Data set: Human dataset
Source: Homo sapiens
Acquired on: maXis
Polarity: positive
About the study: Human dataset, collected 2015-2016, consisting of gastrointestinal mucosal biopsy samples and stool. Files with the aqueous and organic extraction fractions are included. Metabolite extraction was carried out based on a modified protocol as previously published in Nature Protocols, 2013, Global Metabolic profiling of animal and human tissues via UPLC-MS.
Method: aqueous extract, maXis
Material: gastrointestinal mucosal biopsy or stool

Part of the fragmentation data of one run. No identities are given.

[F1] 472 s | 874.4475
120.079: 49
129.103: 39
132.079: 16
136.075: 22
138.053: 14
144.067: 11
155.079: 16
159.090: 15
167.035: 12
167.098: 12
168.063: 13
183.112: 15
185.163: 16
186.146: 10
201.120: 12
204.085: 35
244.135: 13
249.124: 11
258.104: 12
266.153: 12
330.181: 11
357.167: 10
384.201: 12
403.686: 12
431.224: 11
437.194: 100
438.197: 38
450.251: 18
459.249: 25
460.248: 12
504.736: 10
534.758: 11
587.245: 13
724.045: 12
762.480: 11
787.089: 13

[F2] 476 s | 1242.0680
120.082: 37
129.101: 22
130.049: 16
136.076: 23
137.081: 12
147.074: 19
159.092: 14
202.084: 12
204.088: 15
212.104: 15
216.097: 30
227.099: 13
231.096: 15
243.130: 13
248.125: 56
249.123: 21
252.132: 13
270.141: 24
284.197: 12
300.130: 16
305.095: 12
330.169: 12
398.198: 23
400.219: 13
416.214: 100
417.216: 42
422.202: 12
429.230: 13
440.213: 28
484.248: 14
485.259: 19
502.208: 13
702.346: 16
703.994: 14
740.340: 13
868.352: 12

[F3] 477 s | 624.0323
393.969: 3
477.988: 5
540.005: 11
558.015: 4
622.029: 100

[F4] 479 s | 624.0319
477.989: 5
540.005: 12
558.014: 4
622.029: 100

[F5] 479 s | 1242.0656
110.071: 23
120.079: 35
129.101: 22
136.076: 38
147.075: 17
169.096: 30
173.126: 18
181.058: 16
217.077: 16
231.090: 15
233.161: 21
235.054: 13
248.121: 37
252.142: 15
262.115: 13
270.146: 21
271.152: 12
305.103: 14
364.185: 13
398.201: 14
408.103: 20
416.215: 100
417.215: 27
429.165: 12
440.211: 14
446.281: 18
465.114: 11
527.252: 12
556.294: 12
564.157: 16
584.292: 13
626.304: 12
627.812: 13
644.279: 24
702.330: 12
1226.216: 12

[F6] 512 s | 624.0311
477.988: 5
540.005: 12
558.016: 4
622.029: 100

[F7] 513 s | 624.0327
393.970: 4
475.992: 3
477.987: 5
540.004: 12
558.014: 5
622.029: 100

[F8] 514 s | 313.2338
98.970: 9
102.924: 9
104.028: 11
110.106: 9
119.083: 12
128.941: 11
129.051: 11
136.929: 9
140.010: 11
140.998: 21
142.078: 11
142.999: 8
149.061: 8
154.055: 9
155.089: 8
157.048: 8
159.007: 9
160.998: 8
168.894: 10
178.017: 10
179.018: 12
183.077: 8
189.070: 8
193.989: 9
215.904: 8
229.124: 8
230.141: 8
244.173: 9
245.065: 9
256.000: 8
261.134: 9
281.182: 9
289.939: 8
307.071: 10
311.234: 10
313.233: 100

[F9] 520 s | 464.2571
95.084: 5
123.114: 5
184.072: 4
225.238: 3
233.967: 3
246.880: 3
266.912: 3
280.094: 4
290.284: 4
291.224: 3
308.330: 100
309.333: 25
330.312: 49
331.315: 5
332.321: 3
344.306: 5
345.303: 4
348.324: 9
349.327: 6
367.290: 3
464.252: 7

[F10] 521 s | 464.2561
95.089: 3
97.100: 5
152.892: 4
182.191: 5
255.098: 3
308.330: 100
309.332: 31
310.338: 4
311.186: 3
326.333: 3
330.312: 32
331.317: 5
344.311: 7
348.372: 4
394.892: 4
464.257: 6

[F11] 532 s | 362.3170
95.085: 3
97.098: 4
119.088: 4
123.115: 5
137.133: 9
140.000: 3
141.126: 4
148.039: 3
155.140: 5
155.170: 4
164.993: 3
169.163: 5
170.191: 4
184.074: 6
185.087: 4
186.906: 3
193.198: 3
197.951: 4
214.010: 3
219.105: 4
220.048: 3
241.027: 4
261.121: 4
301.147: 3
307.357: 3
308.331: 40
308.843: 3
309.334: 7
319.234: 4
322.210: 4
326.340: 100
326.794: 4
327.344: 12
328.345: 8
328.371: 4
337.205: 4

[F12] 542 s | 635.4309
151.087: 8
158.962: 7
169.100: 7
181.053: 7
183.915: 10
184.075: 9
198.970: 7
228.856: 9
270.111: 7
270.193: 7
270.215: 7
291.162: 9
306.180: 9
322.232: 11
324.921: 7
343.963: 10
389.213: 10
402.935: 7
403.462: 7
405.153: 8
416.965: 7
420.756: 7
427.786: 7
455.177: 8
455.321: 8
459.241: 7
460.925: 8
469.280: 7
491.952: 7
497.766: 7
499.049: 8
532.248: 7
534.571: 11
545.226: 9
603.937: 8
635.431: 100

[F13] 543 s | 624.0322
393.970: 3
477.988: 5
540.005: 12
558.015: 5
622.029: 100

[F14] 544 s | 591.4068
124.999: 8
146.979: 7
152.989: 6
154.802: 9
175.027: 10
184.076: 17
190.895: 6
201.118: 8
215.023: 8
298.195: 7
315.019: 6
321.234: 6
335.160: 7
337.203: 6
345.189: 7
358.111: 8
361.958: 6
365.146: 6
371.206: 7
377.888: 8
380.982: 8
387.141: 8
394.793: 8
394.951: 7
396.897: 7
398.983: 8
449.171: 7
464.272: 8
465.061: 6
477.076: 7
488.993: 6
491.894: 6
508.270: 8
508.834: 6
533.211: 6
591.407: 100

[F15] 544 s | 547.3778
104.107: 10
110.070: 5
124.992: 5
146.980: 5
184.072: 18
224.020: 5
228.907: 5
228.974: 5
244.151: 5
265.919: 5
272.875: 5
279.296: 5
284.019: 6
285.297: 7
296.943: 5
309.763: 5
309.913: 6
314.810: 5
321.134: 5
325.932: 5
353.156: 5
353.208: 5
365.355: 6
392.246: 5
405.717: 5
409.148: 6
425.266: 5
435.970: 5
441.209: 5
446.882: 5
455.237: 5
459.222: 9
475.761: 5
485.266: 8
545.359: 5
547.380: 100

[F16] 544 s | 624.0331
393.970: 3
455.986: 4
475.994: 4
477.989: 6
540.005: 14
558.015: 6
622.030: 100

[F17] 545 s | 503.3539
97.098: 7
154.938: 7
176.971: 7
184.076: 10
188.142: 7
188.914: 7
209.935: 9
240.119: 6
250.950: 6
256.010: 6
259.060: 8
266.873: 6
270.814: 7
280.001: 6
280.996: 6
282.898: 7
295.196: 7
305.176: 7
310.305: 7
327.240: 7
332.011: 7
334.317: 6
345.192: 6
365.315: 8
370.349: 6
376.966: 6
405.097: 8
407.224: 6
417.148: 6
425.725: 8
465.009: 6
470.042: 7
475.198: 7
497.324: 6
499.871: 6
503.355: 100

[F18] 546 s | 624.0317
393.969: 3
475.992: 3
477.989: 5
540.005: 14
558.016: 4
622.029: 100

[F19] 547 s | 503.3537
104.101: 7
124.999: 10
136.068: 8
152.972: 8
158.967: 7
159.077: 9
162.049: 8
166.063: 9
185.130: 7
192.011: 8
214.100: 7
219.977: 7
228.814: 7
234.934: 7
236.931: 6
243.850: 6
257.150: 6
260.085: 6
266.883: 6
268.796: 7
278.124: 6
289.023: 7
305.787: 7
308.917: 8
335.158: 8
367.173: 6
391.136: 6
410.391: 6
421.805: 7
423.034: 7
423.452: 8
435.160: 6
438.850: 7
459.243: 8
469.116: 7
503.355: 100

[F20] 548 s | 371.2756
124.089: 12
136.927: 14
156.038: 11
169.026: 12
197.873: 11
198.920: 11
222.025: 10
225.067: 10
236.894: 15
268.268: 10
276.978: 12
277.008: 15
277.852: 12
287.150: 10
288.937: 10
297.999: 12
309.829: 11
311.963: 17
319.863: 12
327.952: 10
354.943: 14
369.290: 10
371.274: 100

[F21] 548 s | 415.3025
105.032: 8
119.964: 6
121.022: 7
143.999: 8
156.933: 7
160.026: 7
166.077: 6
184.074: 12
187.948: 9
188.017: 8
196.034: 8
213.887: 8
223.101: 9
225.044: 6
240.031: 9
245.068: 6
254.927: 9
257.137: 7
263.232: 7
264.883: 6
273.966: 8
277.217: 7
297.251: 7
311.188: 7
313.883: 8
317.914: 8
319.194: 6
321.216: 8
326.657: 9
327.164: 8
329.199: 7
331.213: 8
351.153: 12
358.186: 7
398.987: 6
415.301: 100

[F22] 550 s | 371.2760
103.076: 12
147.085: 14
149.960: 11
160.996: 12
161.132: 11
181.056: 11
186.960: 10
193.867: 10
193.953: 11
200.122: 12
217.156: 11
226.972: 14
230.924: 11
247.931: 18
251.180: 11
255.232: 11
274.098: 13
285.953: 14
317.993: 24
320.991: 13
331.950: 15
339.001: 12
345.192: 13
355.948: 15
369.229: 14
371.275: 100

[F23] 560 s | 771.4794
129.056: 11
130.106: 13
136.076: 11
142.061: 13
158.967: 11
171.131: 13
192.952: 11
195.114: 12
216.097: 12
217.044: 11
229.091: 11
254.061: 12
266.124: 13
270.121: 12
279.096: 11
284.103: 15
310.197: 11
318.156: 12
321.986: 11
341.294: 13
344.225: 13
359.030: 16
439.259: 11
459.142: 11
465.086: 15
472.212: 16
481.013: 12
507.074: 12
519.227: 13
540.936: 14
541.242: 17
548.810: 14
554.679: 15
734.345: 12
769.334: 12
771.480: 100

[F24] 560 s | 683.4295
132.079: 11
134.017: 12
156.073: 16
192.919: 13
202.989: 12
224.156: 12
226.155: 13
234.992: 12
252.041: 15
265.965: 11
283.169: 13
314.176: 11
318.212: 15
339.159: 20
341.180: 11
341.810: 12
369.130: 12
371.167: 14
381.696: 14
412.867: 11
419.229: 11
449.343: 12
452.839: 17
458.912: 13
481.126: 12
486.394: 12
499.049: 14
511.025: 14
543.389: 12
584.253: 13
585.262: 12
596.680: 12
613.175: 11
622.036: 43
640.280: 12
683.432: 100

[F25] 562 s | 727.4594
102.055: 11
129.100: 10
133.089: 10
158.959: 8
160.097: 9
184.073: 13
185.087: 10
187.077: 10
195.070: 10
197.166: 9
201.126: 9
206.139: 10
212.103: 15
228.165: 9
258.098: 10
270.108: 10
310.165: 9
312.048: 9
320.774: 9
347.100: 8
377.209: 9
385.843: 9
386.988: 10
390.201: 8
399.007: 10
410.238: 9
436.181: 10
546.127: 9
550.306: 9
558.445: 9
622.030: 11
633.412: 9
642.318: 11
647.088: 9
648.039: 9
727.457: 100

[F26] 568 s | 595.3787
104.105: 6
107.038: 7
155.066: 5
163.142: 6
169.085: 5
184.075: 27
187.031: 5
212.063: 5
218.870: 5
227.121: 6
230.109: 5
254.102: 5
256.895: 5
263.236: 5
284.284: 5
289.888: 5
291.164: 6
295.079: 6
301.140: 12
313.215: 5
315.089: 5
317.114: 10
317.208: 7
318.124: 9
319.221: 11
321.187: 5
336.254: 5
337.269: 5
338.065: 5
347.030: 5
357.374: 5
367.901: 6
403.874: 5
509.259: 5
559.258: 6
595.379: 100

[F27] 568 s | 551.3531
89.095: 4
95.084: 4
109.100: 4
139.112: 4
149.025: 6
155.071: 4
177.132: 4
184.072: 12
195.003: 5
207.013: 4
216.883: 4
231.946: 4
255.235: 4
261.042: 5
270.127: 4
273.115: 8
287.149: 4
292.908: 4
301.139: 11
309.896: 5
342.384: 4
353.963: 4
354.756: 4
356.128: 4
376.159: 4
425.216: 4
440.384: 5
461.262: 4
461.830: 4
462.268: 4
465.249: 5
466.236: 4
475.235: 5
522.252: 4
535.297: 4
551.354: 100

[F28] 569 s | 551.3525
97.104: 5
98.027: 6
111.115: 4
124.997: 4
130.045: 5
144.089: 4
157.075: 5
166.077: 5
184.073: 25
195.134: 5
213.132: 5
234.867: 4
235.874: 4
245.105: 5
269.947: 4
271.111: 4
271.134: 4
277.207: 6
301.141: 6
303.175: 6
320.069: 5
321.169: 4
331.887: 4
341.244: 5
341.369: 4
356.263: 4
363.135: 4
382.318: 4
419.375: 4
465.255: 7
509.023: 5
513.154: 4
513.792: 4
545.105: 4
545.240: 4
551.354: 100

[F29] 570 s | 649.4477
184.073: 100
185.072: 7
186.079: 6
199.133: 7
207.147: 7
217.050: 7
239.188: 9
248.021: 6
258.910: 6
282.932: 7
297.060: 9
301.143: 15
302.148: 7
324.147: 7
333.156: 7
334.318: 7
335.117: 13
337.115: 7
359.240: 7
371.164: 7
371.191: 9
372.168: 7
375.169: 7
375.249: 6
380.897: 7
397.238: 6
459.130: 6
473.267: 7
579.850: 8
597.331: 7
601.136: 7
607.263: 7
620.066: 6
646.891: 6
647.427: 7
649.450: 75

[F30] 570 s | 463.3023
102.924: 5
141.054: 4
142.071: 4
156.075: 7
166.126: 4
177.095: 4
186.084: 13
186.928: 4
187.085: 4
189.051: 4
194.856: 4
218.996: 4
223.969: 4
230.142: 4
260.101: 4
262.044: 4
262.929: 4
274.941: 4
292.301: 6
301.148: 4
310.306: 4
311.904: 4
322.039: 4
325.340: 5
337.164: 5
347.949: 4
350.140: 4
359.188: 4
365.149: 4
377.183: 4
381.101: 6
397.186: 4
417.838: 4
429.328: 4
435.150: 4
463.303: 100
